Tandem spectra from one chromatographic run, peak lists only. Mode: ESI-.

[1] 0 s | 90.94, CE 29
[90.74,100]
[89.11,1]
[75.96,1]

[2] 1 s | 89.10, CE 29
[88.84,100]
[58.92,1]

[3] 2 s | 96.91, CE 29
[96.68,100]
[52.80,3]

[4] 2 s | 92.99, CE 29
[92.78,100]
[74.88,1]

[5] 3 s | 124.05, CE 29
[61.64,100]
[79.69,70]
[123.87,48]
[104.78,13]
[105.71,5]

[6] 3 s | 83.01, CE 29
[82.75,100]

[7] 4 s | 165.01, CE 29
[101.72,100]
[148.87,65]
[136.93,64]
[120.84,60]
[135.79,34]
[165.01,26]
[73.91,19]
[102.75,17]
[146.91,16]
[132.92,14]

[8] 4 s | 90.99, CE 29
[90.77,100]
[88.95,1]
[58.89,1]
[72.97,1]
[59.98,1]

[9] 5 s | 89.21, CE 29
[70.95,100]

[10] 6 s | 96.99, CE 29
[96.76,100]
[52.70,3]

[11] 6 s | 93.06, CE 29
[92.69,100]

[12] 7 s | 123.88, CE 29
[61.73,100]
[123.89,88]
[79.73,71]
[78.97,15]
[103.89,11]
[105.91,7]
[104.85,7]
[58.65,4]
[59.95,4]

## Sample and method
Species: Nicotiana tabacum
Material: leaf
Method: LC-MS negative ion mode, Thermo LTQ
Strain: White Burley
Data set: M-CMV infected Nicotiana tabacum
